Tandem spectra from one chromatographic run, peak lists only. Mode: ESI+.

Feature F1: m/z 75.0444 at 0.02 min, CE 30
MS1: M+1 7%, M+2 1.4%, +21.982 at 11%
mz_array: [75.044,57.034,58.029,58.066,56.965]
intensity_array: [100,9,2,1,1]

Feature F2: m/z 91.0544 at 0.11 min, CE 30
mz_array: [91.054,72.938,65.039,73.047,56.965,63.033,73.084]
intensity_array: [100,50,15,9,4,2,2]

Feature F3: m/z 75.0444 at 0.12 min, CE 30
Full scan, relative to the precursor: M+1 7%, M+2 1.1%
mz_array: [75.044,57.034,58.029,58.066]
intensity_array: [100,9,2,1]

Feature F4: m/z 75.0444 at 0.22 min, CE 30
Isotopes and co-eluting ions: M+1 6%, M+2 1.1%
mz_array: [75.044,57.034,58.029,58.066,56.965]
intensity_array: [100,8,1,1,1]

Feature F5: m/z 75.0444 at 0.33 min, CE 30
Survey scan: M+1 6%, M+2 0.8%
mz_array: [75.044,57.034,58.066,58.029]
intensity_array: [100,7,1,1]

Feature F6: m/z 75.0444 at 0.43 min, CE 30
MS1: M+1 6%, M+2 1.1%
mz_array: [75.044,57.034,58.029,58.066]
intensity_array: [100,7,1,1]

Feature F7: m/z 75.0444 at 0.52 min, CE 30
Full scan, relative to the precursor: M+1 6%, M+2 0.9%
mz_array: [75.044,57.034,58.029,58.066]
intensity_array: [100,8,1,1]

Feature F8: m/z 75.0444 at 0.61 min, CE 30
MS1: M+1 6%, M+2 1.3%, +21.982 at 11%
mz_array: [75.044,57.034,58.029,56.965,58.066]
intensity_array: [100,9,1,1,1]

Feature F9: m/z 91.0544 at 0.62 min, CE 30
mz_array: [91.054,72.938,65.039,73.047,56.965,63.033,73.084]
intensity_array: [100,69,16,15,6,3,2]

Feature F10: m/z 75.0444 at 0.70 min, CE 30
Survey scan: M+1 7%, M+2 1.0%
mz_array: [75.044,57.034,58.029,58.066]
intensity_array: [100,9,1,1]

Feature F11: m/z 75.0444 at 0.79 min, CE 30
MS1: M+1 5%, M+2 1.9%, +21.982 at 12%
mz_array: [75.044,57.034,58.029,56.965,58.066]
intensity_array: [100,10,2,1,1]

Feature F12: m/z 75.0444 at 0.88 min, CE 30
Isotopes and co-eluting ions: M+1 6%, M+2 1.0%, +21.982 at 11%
mz_array: [75.044,57.034,58.029,58.066,56.965]
intensity_array: [100,9,1,1,1]

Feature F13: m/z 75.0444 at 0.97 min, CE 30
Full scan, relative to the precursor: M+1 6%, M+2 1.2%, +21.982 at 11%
mz_array: [75.044,57.034,58.066,58.029,56.965]
intensity_array: [100,13,3,3,1]

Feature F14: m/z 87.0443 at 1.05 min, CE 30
mz_array: [68.983,69.070,87.044,69.983,71.013]
intensity_array: [100,14,13,9,4]

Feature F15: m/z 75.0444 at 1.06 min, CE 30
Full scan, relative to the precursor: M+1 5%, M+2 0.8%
mz_array: [75.044,57.034,58.066,58.029,69.103]
intensity_array: [100,9,5,1,1]

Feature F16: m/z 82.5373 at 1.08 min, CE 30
mz_array: [71.030,80.035,55.055,72.028,62.024,80.058,56.050,81.033]
intensity_array: [100,34,21,10,6,4,4,3]

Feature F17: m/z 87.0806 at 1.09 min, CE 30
mz_array: [68.983,69.070,69.983]
intensity_array: [100,11,9]

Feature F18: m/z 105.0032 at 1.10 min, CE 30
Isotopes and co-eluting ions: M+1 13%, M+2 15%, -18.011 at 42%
mz_array: [105.003,86.993,68.983,87.994,69.983]
intensity_array: [100,67,44,9,6]

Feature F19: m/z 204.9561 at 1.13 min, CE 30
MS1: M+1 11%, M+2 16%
mz_array: [90.977]
intensity_array: [100]

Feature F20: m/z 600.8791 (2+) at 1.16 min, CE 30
mz_array: [226.950,158.963,90.977,362.924,430.912,498.899,294.937,227.954]
intensity_array: [100,46,43,22,19,4,4,3]

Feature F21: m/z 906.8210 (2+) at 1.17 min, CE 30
mz_array: [226.950,430.912,362.924,158.963,498.899,566.886,294.937,634.872,702.859]
intensity_array: [100,41,38,24,16,11,6,4,3]

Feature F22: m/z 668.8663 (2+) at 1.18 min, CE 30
mz_array: [226.950,158.963,362.924,430.912,498.899,566.885,294.937,227.954]
intensity_array: [100,40,25,24,7,6,5,3]

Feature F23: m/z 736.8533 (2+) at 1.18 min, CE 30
mz_array: [226.950,158.963,362.924,430.911,498.899,566.886,634.872,294.937,702.860,227.954]
intensity_array: [100,37,27,26,8,8,6,5,5,3]

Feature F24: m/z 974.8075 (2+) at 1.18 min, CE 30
mz_array: [226.950,430.912,362.924,158.963,566.886,498.899,634.872,294.937,702.859,770.846,838.833]
intensity_array: [100,44,36,22,16,16,8,7,6,4,3]

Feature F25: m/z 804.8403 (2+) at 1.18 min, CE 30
mz_array: [226.950,158.963,362.924,430.911,566.886,498.899,702.859,634.872,294.937,770.847,227.954]
intensity_array: [100,33,31,30,10,10,8,7,6,5,3]

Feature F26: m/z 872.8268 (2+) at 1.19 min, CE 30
mz_array: [226.950,430.912,158.963,362.924,566.886,498.899,702.859,634.872,770.847,294.937,838.834,227.954,906.820]
intensity_array: [100,33,33,32,12,11,11,8,8,6,6,3,3]

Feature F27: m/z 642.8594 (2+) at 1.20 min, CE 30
mz_array: [226.950,242.924,158.963,90.977,362.925,430.912,106.951,174.937,378.898,446.886,498.899,294.938,566.886,310.911]
intensity_array: [100,47,37,31,26,23,22,16,11,8,7,6,5,4]

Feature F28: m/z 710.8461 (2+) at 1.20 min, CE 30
mz_array: [226.950,242.924,158.963,362.924,430.912,106.951,174.937,378.898,446.886,498.899,566.886,294.937,634.873,310.911]
intensity_array: [100,49,34,28,28,15,15,11,10,10,9,6,5,4]

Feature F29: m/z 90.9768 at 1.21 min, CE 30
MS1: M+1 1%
mz_array: [69.385,90.977,69.381,62.982,55.246,66.544,53.587]
intensity_array: [100,54,52,39,39,37,37]

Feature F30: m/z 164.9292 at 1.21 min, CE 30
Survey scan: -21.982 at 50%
mz_array: [164.929,62.982]
intensity_array: [100,17]

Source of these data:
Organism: Homo sapiens
Treatment: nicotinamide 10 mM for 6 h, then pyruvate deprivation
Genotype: SIRT3 knockdown (shSIRT3)
Method: positive mode, HSS T3 reversed phase
Time: 72 h pyruvate deprivation
Material: colorectal cancer cells
Strain: RKO
Dataset: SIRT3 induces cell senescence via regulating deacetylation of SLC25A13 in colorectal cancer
